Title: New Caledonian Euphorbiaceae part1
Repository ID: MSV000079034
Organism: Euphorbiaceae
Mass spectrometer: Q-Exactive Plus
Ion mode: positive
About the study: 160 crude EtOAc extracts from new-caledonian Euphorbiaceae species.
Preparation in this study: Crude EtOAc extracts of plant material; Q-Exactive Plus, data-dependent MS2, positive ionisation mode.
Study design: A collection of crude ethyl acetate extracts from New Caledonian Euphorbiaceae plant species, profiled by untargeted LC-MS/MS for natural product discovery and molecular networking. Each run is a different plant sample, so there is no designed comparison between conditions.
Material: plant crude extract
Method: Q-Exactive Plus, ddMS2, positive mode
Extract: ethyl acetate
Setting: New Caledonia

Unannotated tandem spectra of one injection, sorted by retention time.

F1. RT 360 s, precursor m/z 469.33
469.333 (70), 451.323 (37), 423.325 (58), 405.315 (46), 395.294 (100), 269.189 (43), 201.127 (48), 189.163 (31), 187.148 (27), 135.117 (31), 121.101 (38), 119.086 (31), 107.086 (28), 95.086 (48)

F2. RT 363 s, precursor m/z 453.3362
453.340 (100), 407.334 (37), 201.164 (30), 189.164 (50), 175.148 (28), 149.133 (32), 135.117 (30), 133.101 (35), 121.101 (42), 119.086 (33), 109.101 (39), 107.086 (49), 95.086 (65), 81.070 (26)

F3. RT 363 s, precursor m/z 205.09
150.027 (5), 149.023 (100), 131.974 (2), 121.028 (4), 113.964 (10), 57.071 (37)

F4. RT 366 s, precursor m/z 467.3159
467.317 (96), 449.304 (46), 421.311 (42), 233.153 (100), 215.143 (47), 213.127 (65), 189.163 (59), 187.148 (50), 185.132 (40), 175.148 (48), 175.112 (69), 173.132 (61), 159.117 (52), 133.101 (52)

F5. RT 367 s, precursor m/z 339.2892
135.117 (23), 121.101 (29), 109.101 (30), 97.101 (57), 95.086 (67), 93.070 (25), 83.086 (78), 81.070 (53), 71.086 (25), 69.070 (100), 67.055 (40), 57.071 (38), 57.034 (33), 55.055 (53)

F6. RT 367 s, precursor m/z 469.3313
469.331 (100), 424.329 (58), 423.326 (87), 233.153 (67), 217.159 (49), 205.159 (32), 189.164 (97), 187.148 (33), 175.148 (46), 133.101 (28), 121.101 (37), 119.086 (43), 109.101 (29), 95.086 (96)

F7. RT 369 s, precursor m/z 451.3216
451.323 (100), 433.311 (32), 423.286 (30), 405.316 (65), 215.143 (42), 189.164 (37), 187.148 (40), 175.148 (33), 173.132 (26), 133.101 (57), 121.101 (28), 119.086 (28), 109.101 (50), 95.086 (85)

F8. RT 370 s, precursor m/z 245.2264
245.226 (100), 175.148 (50), 163.148 (40), 161.132 (90), 147.117 (52), 135.117 (32), 133.101 (81), 121.101 (63), 119.086 (41), 107.086 (39), 95.086 (62), 93.070 (44), 81.070 (56), 67.055 (36)

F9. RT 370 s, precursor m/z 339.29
135.117 (19), 121.101 (30), 109.101 (39), 107.086 (20), 97.102 (43), 95.086 (78), 93.070 (26), 83.086 (70), 81.070 (70), 69.070 (100), 67.055 (50), 57.071 (36), 57.034 (39), 55.055 (45)

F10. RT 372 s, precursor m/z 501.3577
442.339 (18), 441.336 (100), 423.327 (10), 405.316 (14), 217.158 (8), 205.159 (9), 189.164 (32), 187.148 (12), 175.148 (14), 173.133 (9), 133.101 (7), 121.101 (7), 119.086 (7), 95.086 (11)

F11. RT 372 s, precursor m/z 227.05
227.047 (100), 212.023 (15), 209.036 (25), 199.052 (11), 194.013 (5), 192.078 (65), 191.070 (7), 181.041 (5), 177.055 (10), 174.067 (43), 173.060 (17), 171.021 (10), 163.075 (6), 145.065 (6)

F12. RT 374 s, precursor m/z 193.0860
193.086 (100), 178.062 (16), 176.079 (4), 175.075 (55), 165.091 (27), 160.052 (12), 147.080 (15), 137.096 (3), 137.060 (19), 135.117 (2), 133.101 (2), 133.064 (4), 115.054 (4), 105.070 (5)

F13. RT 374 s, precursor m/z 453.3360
453.340 (83), 407.331 (57), 189.164 (63), 187.148 (41), 175.148 (49), 149.132 (57), 135.117 (78), 133.101 (43), 121.101 (69), 119.086 (53), 109.101 (55), 107.086 (70), 95.086 (100), 81.070 (50)

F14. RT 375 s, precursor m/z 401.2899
283.263 (40), 123.117 (16), 109.101 (41), 99.044 (19), 97.102 (17), 97.029 (84), 95.086 (75), 85.102 (59), 83.086 (32), 81.070 (41), 71.086 (89), 69.071 (22), 67.055 (20), 57.071 (100)

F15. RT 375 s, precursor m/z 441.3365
441.336 (67), 424.330 (14), 423.325 (86), 405.315 (29), 340.321 (19), 283.263 (17), 189.164 (14), 175.148 (15), 121.101 (17), 119.086 (13), 109.101 (19), 107.086 (14), 95.086 (100), 81.070 (13)

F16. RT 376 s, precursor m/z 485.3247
485.330 (33), 439.320 (39), 421.309 (20), 221.153 (26), 203.143 (57), 175.148 (100), 133.101 (27), 121.101 (28), 119.086 (21), 109.102 (24), 107.086 (22), 95.086 (55), 83.086 (37), 81.070 (24)

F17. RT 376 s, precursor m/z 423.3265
423.326 (100), 405.315 (60), 189.164 (42), 147.117 (35), 135.117 (37), 133.101 (43), 121.101 (35), 119.086 (29), 109.101 (61), 107.086 (27), 105.070 (29), 95.086 (80), 81.070 (29), 64.000 (34)

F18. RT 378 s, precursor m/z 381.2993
149.132 (29), 135.117 (42), 121.101 (48), 109.101 (54), 97.102 (54), 95.086 (100), 85.102 (27), 83.086 (63), 81.070 (82), 71.086 (37), 69.070 (60), 67.055 (37), 57.071 (48), 55.055 (28)

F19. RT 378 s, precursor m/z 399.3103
135.117 (45), 121.101 (50), 109.101 (56), 97.102 (57), 95.086 (100), 85.102 (33), 83.086 (78), 81.070 (76), 71.086 (59), 69.070 (72), 67.055 (45), 57.071 (80), 57.034 (36), 55.055 (32)

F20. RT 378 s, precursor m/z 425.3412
425.344 (43), 329.247 (93), 205.159 (93), 187.148 (37), 149.132 (38), 135.116 (42), 133.101 (42), 121.101 (52), 119.086 (34), 109.101 (58), 107.086 (59), 95.086 (100), 81.070 (65), 69.070 (35)

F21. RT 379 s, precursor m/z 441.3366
441.336 (40), 423.325 (76), 405.314 (37), 217.159 (23), 189.164 (17), 177.164 (23), 175.148 (24), 133.101 (16), 121.101 (19), 109.101 (26), 107.086 (18), 95.086 (100), 81.070 (17), 63.962 (22)

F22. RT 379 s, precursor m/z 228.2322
228.232 (100), 130.122 (2), 116.107 (4), 109.101 (4), 102.092 (11), 95.086 (2), 88.076 (18), 85.101 (1), 83.086 (2), 74.061 (4), 71.086 (4), 69.070 (2), 67.055 (2), 57.071 (9)

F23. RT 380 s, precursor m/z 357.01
357.010 (100), 342.990 (1), 341.987 (11), 340.994 (2), 324.984 (1), 322.042 (1), 320.044 (1), 313.991 (5), 312.996 (1), 268.995 (1)

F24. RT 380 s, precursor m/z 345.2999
193.086 (34), 123.117 (9), 109.101 (31), 97.102 (15), 95.086 (56), 85.102 (48), 83.086 (28), 81.070 (39), 71.086 (85), 69.070 (19), 67.055 (22), 57.071 (100), 57.034 (9), 55.055 (9)

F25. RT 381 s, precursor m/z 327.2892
327.289 (12), 109.101 (18), 97.102 (15), 95.086 (36), 89.060 (7), 85.102 (46), 83.086 (19), 81.070 (24), 71.086 (76), 69.070 (15), 67.055 (15), 57.071 (100), 57.034 (29), 55.055 (11)

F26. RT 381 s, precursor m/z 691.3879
691.387 (100), 530.339 (9), 529.335 (89), 347.094 (5), 63.921 (5)

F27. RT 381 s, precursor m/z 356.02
356.016 (100), 341.987 (17), 340.992 (10), 339.990 (27), 322.042 (3), 321.047 (3), 320.044 (9), 313.992 (8), 313.000 (5), 311.995 (14), 302.034 (3), 291.040 (3), 266.997 (2)

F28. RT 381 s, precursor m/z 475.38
475.381 (6), 457.371 (4), 456.368 (7), 237.152 (17), 236.149 (100), 162.112 (2), 144.102 (11), 71.086 (3), 60.081 (5), 59.073 (3), 58.066 (9), 57.071 (3)

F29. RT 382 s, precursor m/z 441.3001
353.284 (30), 261.221 (100), 181.086 (43), 153.091 (33), 139.075 (54), 135.117 (21), 133.101 (18), 121.101 (24), 111.081 (70), 109.101 (29), 107.086 (20), 95.086 (41), 81.070 (21), 55.019 (51)

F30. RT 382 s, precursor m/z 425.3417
191.179 (69), 189.164 (76), 177.164 (31), 175.148 (87), 149.132 (31), 135.117 (42), 133.101 (32), 121.101 (48), 119.086 (73), 109.101 (51), 107.086 (38), 105.070 (100), 95.086 (73), 81.070 (42)

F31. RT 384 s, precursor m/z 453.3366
453.337 (100), 435.326 (34), 235.169 (100), 217.159 (40), 189.164 (80), 175.148 (92), 147.117 (32), 135.117 (36), 121.101 (33), 119.086 (51), 109.101 (42), 107.086 (30), 105.070 (49), 95.086 (54)

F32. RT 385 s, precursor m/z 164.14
164.143 (100), 154.990 (1), 133.953 (2), 131.974 (14), 115.943 (1), 113.964 (59), 107.086 (2), 99.948 (1), 93.070 (1), 90.948 (6), 72.938 (14), 71.930 (1)

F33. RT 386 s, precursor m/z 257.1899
257.190 (60), 213.164 (13), 199.148 (46), 173.132 (20), 159.117 (13), 157.101 (19), 145.101 (12), 143.086 (13), 135.080 (23), 121.101 (100), 119.086 (18), 109.101 (16), 107.086 (15), 93.070 (12)

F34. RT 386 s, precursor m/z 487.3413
428.324 (20), 427.320 (100), 423.325 (70), 405.314 (21), 381.315 (22), 357.316 (22), 339.305 (23), 273.221 (24), 137.132 (22), 135.080 (32), 123.117 (20), 119.086 (26), 109.101 (23), 95.086 (41)

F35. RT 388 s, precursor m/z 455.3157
427.321 (39), 382.317 (16), 381.315 (100), 340.276 (40), 339.268 (15), 243.174 (15), 189.164 (16), 135.117 (19), 133.101 (16), 121.101 (22), 109.101 (24), 107.086 (19), 95.086 (41), 63.968 (21)

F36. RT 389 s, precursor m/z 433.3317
185.133 (13), 131.086 (22), 119.086 (29), 109.101 (14), 105.070 (24), 99.081 (45), 95.086 (46), 93.070 (17), 83.086 (14), 81.070 (29), 71.086 (100), 67.055 (22), 64.051 (26), 55.055 (15)

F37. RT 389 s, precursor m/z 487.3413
427.322 (100), 423.325 (65), 357.314 (30), 319.188 (32), 135.080 (37), 133.101 (29), 121.101 (37), 119.086 (42), 109.101 (50), 107.086 (29), 95.086 (71), 81.070 (39), 63.963 (31), 63.960 (64)

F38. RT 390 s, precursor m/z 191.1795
191.179 (100), 163.028 (9), 149.132 (44), 135.117 (95), 123.117 (7), 121.101 (66), 109.101 (59), 107.086 (39), 97.102 (10), 95.086 (65), 93.070 (20), 83.086 (15), 81.070 (11), 69.070 (24)

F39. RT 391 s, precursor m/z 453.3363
453.341 (69), 235.169 (96), 187.148 (50), 175.148 (100), 173.133 (44), 161.133 (45), 159.117 (50), 133.101 (46), 121.101 (54), 119.086 (86), 109.102 (62), 107.086 (64), 95.086 (69), 81.070 (47)

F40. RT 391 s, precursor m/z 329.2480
329.247 (11), 284.246 (11), 283.242 (100), 201.164 (12), 189.164 (12), 187.148 (17), 175.148 (14), 173.133 (16), 161.133 (15), 135.117 (11), 121.101 (14), 109.102 (19), 107.086 (18), 95.086 (20)

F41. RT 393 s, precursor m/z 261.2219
261.222 (54), 243.211 (42), 215.180 (100), 163.148 (39), 149.133 (54), 135.117 (66), 121.102 (79), 109.102 (29), 107.086 (73), 95.086 (54), 93.071 (85), 81.071 (66), 79.055 (47), 67.055 (42)

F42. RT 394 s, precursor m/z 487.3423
442.341 (23), 441.336 (100), 427.321 (53), 423.327 (33), 339.305 (23), 236.149 (25), 203.143 (19), 175.148 (31), 135.080 (26), 133.101 (20), 119.086 (26), 109.101 (29), 95.086 (38), 64.004 (34)

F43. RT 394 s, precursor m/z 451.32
451.321 (100), 434.314 (6), 433.311 (29), 423.327 (4), 299.201 (6), 205.159 (9), 187.148 (7), 147.117 (4), 133.102 (5), 121.101 (4), 119.086 (5), 109.101 (4), 95.086 (4), 64.077 (6)

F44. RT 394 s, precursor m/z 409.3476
409.348 (50), 255.211 (55), 241.195 (37), 229.195 (37), 189.164 (37), 163.148 (100), 149.133 (74), 147.117 (36), 135.117 (52), 121.101 (39), 109.102 (36), 107.086 (41), 95.086 (62), 81.070 (58)

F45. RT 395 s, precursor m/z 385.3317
135.117 (26), 121.101 (27), 109.101 (30), 97.102 (63), 95.086 (50), 85.102 (30), 83.086 (79), 81.070 (50), 71.086 (48), 69.071 (100), 67.055 (26), 57.071 (75), 57.034 (37), 55.055 (42)

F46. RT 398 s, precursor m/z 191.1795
191.179 (100), 149.133 (24), 135.117 (70), 123.117 (7), 121.101 (79), 109.101 (44), 107.086 (39), 97.102 (10), 95.086 (73), 93.070 (22), 83.086 (15), 81.070 (12), 69.071 (23), 55.055 (7)

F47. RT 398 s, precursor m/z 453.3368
453.340 (70), 407.332 (47), 189.164 (96), 177.164 (40), 175.148 (80), 149.133 (42), 135.117 (68), 133.101 (44), 121.101 (64), 119.086 (73), 109.101 (72), 107.086 (45), 95.086 (100), 81.070 (61)

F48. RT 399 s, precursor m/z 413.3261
149.133 (34), 135.117 (49), 121.101 (59), 109.102 (52), 107.086 (33), 97.102 (54), 95.086 (100), 85.102 (34), 83.086 (71), 81.070 (88), 71.086 (52), 69.071 (66), 67.055 (35), 57.071 (72)

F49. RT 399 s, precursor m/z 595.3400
531.299 (33), 511.269 (17), 491.257 (14), 467.283 (100), 465.267 (72), 451.250 (32), 449.235 (40), 295.120 (29), 294.076 (26), 279.125 (44), 277.110 (30), 263.094 (29), 262.086 (17), 245.084 (41)

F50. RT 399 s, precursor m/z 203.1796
203.180 (100), 175.149 (10), 161.133 (31), 147.117 (63), 133.101 (65), 121.101 (13), 119.086 (39), 109.102 (27), 107.086 (20), 105.070 (27), 95.086 (38), 93.070 (6), 81.070 (12), 69.071 (9)

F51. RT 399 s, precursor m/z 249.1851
204.183 (9), 203.180 (100), 167.107 (7), 161.133 (13), 153.091 (8), 147.117 (20), 133.101 (27), 121.101 (12), 119.086 (16), 109.102 (15), 107.086 (13), 95.086 (19), 81.070 (8), 55.055 (9)

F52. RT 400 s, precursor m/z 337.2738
135.117 (59), 133.101 (31), 121.101 (88), 109.101 (51), 107.086 (55), 97.101 (73), 95.086 (94), 93.070 (75), 83.086 (94), 81.070 (94), 79.055 (37), 69.070 (100), 67.055 (66), 55.055 (54)

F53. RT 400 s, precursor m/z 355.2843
355.285 (73), 308.899 (50), 121.101 (92), 119.086 (64), 109.101 (67), 97.102 (66), 95.086 (82), 93.071 (42), 83.086 (81), 81.070 (80), 69.071 (100), 67.055 (42), 64.007 (73), 55.055 (43)

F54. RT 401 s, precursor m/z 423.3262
233.154 (91), 207.174 (88), 189.164 (90), 187.148 (52), 175.148 (45), 149.132 (100), 147.117 (44), 133.101 (55), 121.101 (64), 119.086 (79), 109.101 (69), 107.086 (51), 105.070 (77), 95.086 (76)

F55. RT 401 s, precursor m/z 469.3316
233.154 (100), 217.159 (56), 207.174 (36), 205.158 (30), 189.164 (55), 187.148 (48), 175.148 (46), 147.117 (30), 145.101 (28), 133.101 (33), 121.101 (39), 119.086 (58), 109.101 (49), 95.086 (90)

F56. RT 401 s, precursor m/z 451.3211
451.322 (66), 405.315 (25), 233.154 (83), 217.159 (100), 199.148 (22), 189.164 (25), 187.148 (29), 175.148 (53), 145.101 (21), 121.101 (23), 119.086 (35), 109.102 (22), 105.070 (38), 95.086 (24)

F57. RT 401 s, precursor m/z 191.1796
191.179 (100), 149.132 (25), 135.117 (72), 123.117 (8), 121.101 (87), 109.101 (46), 107.086 (40), 97.101 (11), 95.086 (82), 93.070 (21), 83.086 (15), 81.070 (13), 69.070 (28), 55.055 (6)

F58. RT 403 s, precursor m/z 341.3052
341.305 (11), 109.102 (16), 97.102 (13), 95.086 (34), 89.060 (5), 85.102 (45), 83.086 (17), 81.070 (21), 71.086 (75), 69.071 (19), 67.055 (14), 57.071 (100), 57.034 (29), 55.055 (9)

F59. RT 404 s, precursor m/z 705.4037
705.403 (100), 544.354 (11), 543.351 (91), 347.095 (5), 63.958 (3)

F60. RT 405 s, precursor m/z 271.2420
271.242 (100), 215.179 (46), 201.164 (37), 175.148 (42), 163.148 (28), 161.132 (36), 147.117 (26), 123.117 (26), 121.101 (35), 119.086 (30), 109.101 (51), 107.086 (35), 95.086 (52), 81.070 (49)
